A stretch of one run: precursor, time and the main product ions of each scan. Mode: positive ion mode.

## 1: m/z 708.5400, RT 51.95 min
708.5422 40
186.0768 104
185.0760 256
184.0725 999

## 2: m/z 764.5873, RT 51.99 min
747.8380 32
746.7985 90
729.7719 20
706.5996 999
704.7897 22
623.5994 505
579.5724 463
578.6633 75
577.6678 39
526.4398 36
184.0336 278

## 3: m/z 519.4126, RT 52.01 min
502.5608 132
501.5184 999
500.6857 30
491.5307 25
483.5771 78
477.5049 24
473.5706 32
463.4418 120
462.4971 29
461.4617 102
459.4845 42
445.4453 29
407.2308 26
393.4782 22
377.4104 31
277.2617 28
267.2278 23
263.2953 31
249.2308 31
207.0897 25
179.1734 31
165.1469 25

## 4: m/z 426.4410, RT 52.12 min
408.4182 999
396.4183 130
366.4015 29
352.3551 22
324.3597 31
272.2951 34

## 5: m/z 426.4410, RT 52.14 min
409.4568 145
408.4813 999

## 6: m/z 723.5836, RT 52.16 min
706.6352 80
705.6059 62
678.5701 81
667.5109 50
662.6317 55
629.4162 24
624.5312 55
623.5480 460
583.6046 77
541.3739 25
540.4564 185
468.3566 25
467.3356 241
422.4128 67
369.4278 32
366.3597 50
341.2970 81
340.3297 999
302.1896 232
283.2205 107
202.0993 27
184.1301 92

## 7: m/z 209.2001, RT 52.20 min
191.0571 809
167.0026 654
166.1796 22
148.9976 999
139.1851 43

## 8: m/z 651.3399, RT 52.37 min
634.2436 999
632.7290 56
595.4555 96
591.5471 49
371.1494 27
322.0386 347
295.9489 23
295.2621 631
277.2901 97

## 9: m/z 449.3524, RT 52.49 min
431.4254 999
413.3082 143
393.2503 81
391.4285 143
389.4127 46
373.4149 79
361.3925 55
309.2092 310
308.1834 178
307.2994 77
291.1461 624
290.1643 489
289.1937 276
179.2090 51
165.1989 56
143.1633 91
142.1222 361
141.1096 633
123.0880 70
99.0794 131
86.1161 80
85.1130 205

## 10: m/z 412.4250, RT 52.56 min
394.4785 999
384.3983 315
382.4693 101
377.4163 55
370.4021 222
357.2174 80
356.4207 85
352.4205 80
334.4054 40
323.6652 34
301.3048 326
300.3681 723
268.3358 36
171.0401 36
141.0022 50

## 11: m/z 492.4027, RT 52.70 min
475.4064 44
474.4831 377
473.6829 30
462.4663 27
447.3230 999
434.4594 26
264.2679 119
236.2349 70

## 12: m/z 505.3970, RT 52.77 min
488.5446 74
487.5037 999
486.4164 33
477.3227 31
475.5096 88
469.5085 29
463.4413 56
461.6566 38
459.5324 101
450.4043 28
449.4821 258
448.7100 36
447.5295 135
445.6581 75
421.4585 42
393.3180 37
351.3606 35
319.2548 48
309.3226 29
193.1683 33
137.1529 48
123.1645 31

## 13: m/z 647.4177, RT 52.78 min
647.4194 879
591.3570 999
535.2948 559
479.2324 69

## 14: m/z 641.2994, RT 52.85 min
624.8606 23
624.2048 999
622.4725 35
585.5350 30
339.9552 222
267.2827 500
249.2646 27

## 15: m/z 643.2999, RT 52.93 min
626.3121 999
625.6224 297
624.4907 43
587.4917 20
342.1161 140
341.0871 68
339.9249 27
269.2513 64
268.3144 118
267.2474 387
249.1807 20

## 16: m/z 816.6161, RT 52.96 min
799.7603 50
798.6968 93
773.1780 28
758.5977 140
757.5174 140
675.6220 86
633.6266 21
631.5827 999
630.8424 73
629.5627 38
183.9879 138

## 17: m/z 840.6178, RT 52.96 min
766.1619 41
755.5335 78
696.4583 110
655.5622 468
599.2715 40
572.4688 103
501.2297 38
425.8676 44
350.1044 43
341.2991 51
338.0706 47
309.2761 115
302.3387 42
287.0871 51
207.9977 121
184.0726 999
146.9812 127
123.1169 58

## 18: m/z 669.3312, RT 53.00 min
652.3467 953
651.5841 996
650.7818 380
641.7727 110
633.4659 70
623.7430 62
613.6373 324
612.9600 108
611.5215 178
609.3322 71
595.5438 64
571.5428 59
551.7991 74
545.5013 999
544.5187 960
339.9845 337
328.3952 66
311.3387 61
295.2651 587
277.3319 90
256.2273 193
255.2016 366

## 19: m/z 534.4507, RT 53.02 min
517.4996 195
516.5093 785
498.5060 96
490.5927 42
489.5200 74
488.5330 60
479.3731 86
478.3875 27
476.4543 23
474.4838 62
460.4726 32
446.4750 37
408.4327 31
356.4045 999
354.3990 20
308.3823 29
284.2972 64

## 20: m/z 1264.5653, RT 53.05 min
1246.9203 168
1234.5977 582
1220.7495 182
1099.9529 140
1061.9335 154
926.0383 140
906.7867 157
903.0364 195
837.6712 137
782.7173 180
777.0922 190
734.5848 223
701.2181 138
613.4583 173
567.4930 161
401.0496 153
335.3766 145
333.3927 196
310.3416 997
309.3368 999
308.2576 174
307.3457 737

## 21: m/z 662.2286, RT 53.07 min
658.5595 24
649.4337 31
647.0761 25
631.8587 22
606.3761 999
605.3724 700
550.3133 816
549.3095 759
528.4896 24
506.5893 21
494.2508 155
493.2477 188
489.6906 26
455.2763 22
387.8267 24
349.4243 26
309.2762 59
283.2625 72
190.9739 24
184.0731 39
123.1171 24
95.0849 30

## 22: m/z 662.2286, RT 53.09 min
645.4666 28
644.6333 116
643.6486 57
606.4029 999
605.4292 703
604.7562 67
550.3307 91
549.3173 85
309.2585 24

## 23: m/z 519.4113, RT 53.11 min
502.4764 38
501.5358 999
483.5859 66
473.5679 24
463.5028 90
461.4888 58
459.4615 30
419.5079 20
281.3499 28
262.2940 180
123.1588 30

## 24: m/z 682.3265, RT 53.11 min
504.5162 22
283.2628 26
282.2779 101
266.2822 25
264.2674 999
252.2672 127

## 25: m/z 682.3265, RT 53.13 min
673.7370 126
665.7394 114
664.8250 431
664.0529 38
650.8201 55
646.8094 65
626.5652 318
625.6696 99
624.7602 117
619.8133 63
608.5602 53
598.5820 52
581.5351 40
557.7307 42
547.4705 40
520.5889 274
502.5789 999
501.7545 58
490.7131 42
265.1930 41
264.2852 840
255.2131 45

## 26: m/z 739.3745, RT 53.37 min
680.4959 372
598.4869 166
556.5032 999
534.5292 27
398.4298 26
368.3489 87
340.3196 157
329.3203 32
312.2596 37
311.2542 40
309.2755 28
295.1436 23
283.2567 22
238.2258 26
237.2219 37
185.0758 33
184.0724 131
146.9809 154
123.1166 56
109.1003 36
97.1000 30
95.0852 47

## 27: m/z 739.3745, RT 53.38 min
722.9258 28
722.2990 999
720.8931 37
680.5381 375
598.5023 321
365.3052 49
347.3202 20
340.2876 29

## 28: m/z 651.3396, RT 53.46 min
634.2609 999
633.1320 99
632.1084 29
616.6276 20
615.7106 22
606.4669 244
605.4796 27
595.4128 198
593.7133 25
591.5345 91
588.5790 21
341.3796 22
321.9873 562
295.2610 356
277.2773 54

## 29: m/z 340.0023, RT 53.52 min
340.0032 878
322.3454 40
309.9917 21
283.2629 28
276.0414 838
263.0101 40
248.0114 30
230.0197 82
218.9839 89
216.9877 29
196.9823 171
168.9874 21
130.9908 999
124.0220 34
121.0184 63
107.0532 35
105.0236 80
104.0156 48
102.0903 28
97.1004 29
95.0849 24
91.0080 88

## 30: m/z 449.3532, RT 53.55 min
431.4382 999
413.4888 115
403.4627 164
393.4745 130
379.4458 114
365.3432 167
351.3392 150
337.2991 134
323.2692 209
309.2437 321
295.2485 168
291.1484 401
290.1831 375
289.1659 142
281.2249 171
267.2275 183
253.1927 111
239.2389 147
225.1880 130
142.1461 286
141.1146 414
99.1181 139

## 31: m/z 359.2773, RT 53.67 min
342.3168 299
341.3594 646
331.3876 999
329.3979 299
315.2148 162
313.7149 249
311.1348 186
303.2617 340
289.3022 292
250.0577 126
247.1880 371
245.2975 135
233.2066 421
201.1613 159
199.2083 230
189.1718 201
181.1679 311
163.1975 303
135.1362 728
124.0991 134
123.1631 226
121.1627 278

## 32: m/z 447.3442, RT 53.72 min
307.2081 378
289.1502 999
287.8704 24
149.0046 74
141.1303 827
99.1225 220

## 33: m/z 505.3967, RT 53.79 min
497.2761 32
488.4896 82
487.4957 999
473.4863 39
463.4161 50
462.4393 33
459.4368 56
450.3783 32
449.4274 371
447.6675 57
435.3467 31
421.4693 68
407.4995 38
391.4597 46
363.3264 52
347.3608 32
235.2668 67
211.1137 38
207.0836 38
179.2229 35
139.1709 37
109.0908 32

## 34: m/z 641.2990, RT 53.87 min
624.2234 999
623.0205 84
621.7957 21
340.0016 210
267.2519 574
249.2383 42

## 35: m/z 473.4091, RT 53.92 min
456.2739 48
455.4971 194
454.5435 26
417.2711 313
361.2875 999
360.3294 640
359.3541 211
351.4297 28
333.3677 35
249.2136 151
248.1245 212
247.1289 138
202.1615 34
201.2399 20
189.1865 21
136.9942 155
136.0367 137
134.9953 410
132.1010 176
107.0473 27
89.0648 35

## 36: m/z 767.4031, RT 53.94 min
751.0141 31
750.3918 999
749.0605 47
626.6174 548
625.6282 62
411.3209 31
375.3502 28
184.0479 219

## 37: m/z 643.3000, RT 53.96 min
626.1764 999
624.7847 53
342.0695 91
341.1414 37
340.0156 54
269.3112 82
267.1865 282

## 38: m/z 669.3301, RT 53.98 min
661.0625 91
652.3975 999
651.6644 665
650.7676 414
639.6135 92
623.7538 76
613.5419 379
611.6508 164
581.1776 83
552.7950 102
545.5791 72
544.5994 97
532.5674 57
528.8110 57
518.4515 56
496.5548 58
452.4579 63
396.4550 70
340.0593 183
328.9671 59
314.2580 61
295.2365 596

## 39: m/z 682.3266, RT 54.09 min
673.7393 313
665.7302 161
664.7820 999
663.7029 201
647.6921 173
646.5527 70
626.5647 569
625.5186 178
624.6290 144
622.7379 81
619.7194 129
608.6180 73
570.4595 77
521.4658 81
502.7117 63
379.2556 69
364.4518 77
310.2697 63
283.3357 195
255.2587 66
215.2032 95
199.1564 123

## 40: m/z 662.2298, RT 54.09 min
642.6398 53
634.1600 47
606.3768 936
605.3721 525
550.3135 999
549.3096 848
527.5094 52
494.2522 200
493.2480 152
440.9714 64
435.4953 49
428.2616 58
427.2478 55
307.2620 575
281.9262 51
278.1253 48
255.2316 157
227.1991 142
184.9989 60
184.0720 71
145.1553 48
109.1008 56

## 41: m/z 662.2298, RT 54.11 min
645.5476 84
644.6656 256
643.6533 113
626.6154 23
606.4386 999
605.4160 802
602.6484 20
550.3323 81
549.3015 93
533.3972 63
521.4687 25
405.3620 76
377.3306 45
307.2688 145
255.3164 38
227.2404 53

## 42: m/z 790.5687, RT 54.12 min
649.5582 712
606.2723 21
605.5913 999
550.3658 28
184.0689 232

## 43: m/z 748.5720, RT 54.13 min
186.0767 102
185.0759 246
184.0725 999
124.9991 28

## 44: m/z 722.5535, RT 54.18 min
722.5598 49
284.2652 43
283.2617 36
256.2341 31
255.2305 38
228.2032 27
227.1996 38
186.0767 111
185.0760 262
184.0725 999

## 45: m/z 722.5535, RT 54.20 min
722.5432 60
705.5920 65
704.5175 206
666.5738 27
664.4753 43
598.5258 62
364.2743 882
362.3149 26
359.2903 289
347.4212 34
340.2872 27
336.2603 23
284.2473 48
283.2809 54
256.2531 37
255.2470 49
228.2071 28
227.2573 51
186.0612 81
185.0526 222
184.0414 999

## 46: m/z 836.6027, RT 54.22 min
818.7726 39
777.7668 26
749.6912 75
738.7333 27
678.4991 56
677.4066 26
651.5984 999
629.7094 41
309.3101 20
208.0182 24
186.0076 35
185.1021 136
184.0594 692

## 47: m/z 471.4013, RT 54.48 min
359.2649 999
357.9831 42
247.1191 309
201.0781 53
135.0025 369
113.1520 30
89.0664 29

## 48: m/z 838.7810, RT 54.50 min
655.9036 46
653.5480 325
402.8411 35
370.2107 33
341.3001 47
311.2936 44
283.2622 85
207.9974 165
186.0785 70
185.0765 93
184.0724 999
125.8737 37
124.9990 40
124.9543 36
114.9826 32
96.0004 44

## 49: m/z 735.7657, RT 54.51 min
369.3902 977
368.3870 999
186.0770 30
185.0764 40
184.0725 529
124.9989 26

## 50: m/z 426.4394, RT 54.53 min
409.4154 563
408.4085 999
398.4424 99
380.3657 107
370.2598 354
367.3125 75
366.4337 166
356.4380 92
347.2548 119
329.1715 317
313.2103 59
300.3592 252
296.3707 84
286.3246 71
279.2000 65
263.0286 191
261.0776 369
259.1724 466
247.0916 284
195.0158 120
178.9442 234
156.1687 90

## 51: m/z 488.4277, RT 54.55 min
472.0917 89
471.4525 999
470.4109 297
461.5573 43
457.5137 28
448.2135 32
443.8795 49
442.6758 30
432.5248 118
425.4138 29
403.6932 21
384.6564 27
377.3367 26
366.3332 72
362.3958 110
278.2546 20
250.2624 132
236.2582 70
219.1377 23
159.0798 56
88.1099 30

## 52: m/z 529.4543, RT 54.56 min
512.5272 57
511.4510 999
510.7140 61
493.4773 55
486.5099 23
483.3020 58
473.3616 89
471.5038 21
454.4890 26
412.4816 329
371.3147 23
217.0901 194
189.1654 70
149.1672 33

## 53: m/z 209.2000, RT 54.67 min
191.0805 970
182.1699 82
167.0317 579
163.1619 29
151.1789 27
149.0718 999
139.1849 67

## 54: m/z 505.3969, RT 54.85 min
488.4631 96
487.4621 999
459.4960 57
450.4670 33
449.4748 236
447.4571 88
445.3668 48
431.1924 39
421.4131 38
419.3093 42
391.4798 31
379.3289 25
309.2364 28
279.1530 39
267.1922 25
235.2779 33
193.1655 51
183.1417 24
165.1483 43
153.0629 31
151.1483 80
109.1128 45

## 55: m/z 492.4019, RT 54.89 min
475.4890 151
474.5210 302
456.5341 20
447.3633 999
434.4416 36

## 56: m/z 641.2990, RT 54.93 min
624.1425 999
622.8563 102
585.4138 967
584.2462 215
529.3692 85
528.3783 26
477.4409 33
421.2982 23
420.3143 24
365.1725 21
339.9677 224
309.2625 479

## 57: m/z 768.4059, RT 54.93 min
751.3716 697
750.2076 93
709.4946 428
627.5371 772
626.5345 118
625.6966 68
585.5806 66
528.3916 23
527.3774 58
526.3723 35
481.4261 24
186.0626 43
185.0479 167
184.0478 999

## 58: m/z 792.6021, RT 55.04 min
651.5976 999
607.6302 377
606.6439 73
605.6357 46
184.0625 302

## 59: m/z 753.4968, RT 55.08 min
694.5107 366
570.5190 999
548.5347 23
412.4495 176
367.3568 29
311.2920 34
309.2764 43
184.0717 25
146.9810 128

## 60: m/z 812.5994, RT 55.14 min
794.7505 47
753.6667 59
725.6858 213
715.7375 35
714.6343 90
671.7656 25
627.6155 791
605.6489 185
207.9241 196
186.1037 79
185.0654 245
184.0717 999

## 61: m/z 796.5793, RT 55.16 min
778.3470 37
753.6433 36
749.6458 31
737.5488 113
736.5729 118
655.5837 144
612.7161 23
184.0164 999

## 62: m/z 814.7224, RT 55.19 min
755.4932 194
673.5103 132
651.5287 56
631.5027 184
629.5468 497
609.5221 37
607.5551 43
376.2833 28
363.2868 28
341.3025 58
207.9971 142
186.0768 144
185.0761 176
184.0724 999
164.0073 76
163.1473 32
146.9810 202
124.9991 41
121.1002 29
120.9654 60
109.1005 37
95.0847 61

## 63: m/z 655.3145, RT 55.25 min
638.1310 999
636.8105 102
610.4579 48
599.3412 70
369.4292 22
339.9733 193
314.3782 28
281.2557 556
263.2610 47

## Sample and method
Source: Homo sapiens
Mass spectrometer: LTQ Orbitrap Velos
Time: 48 h
Treatment: icMERS-CoV infection
Material: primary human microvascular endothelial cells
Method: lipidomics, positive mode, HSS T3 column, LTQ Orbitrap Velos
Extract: MPLEx chloroform phase (lipids)
Project: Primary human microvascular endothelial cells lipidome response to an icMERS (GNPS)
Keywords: omics, lipidomics, MERS-CoV
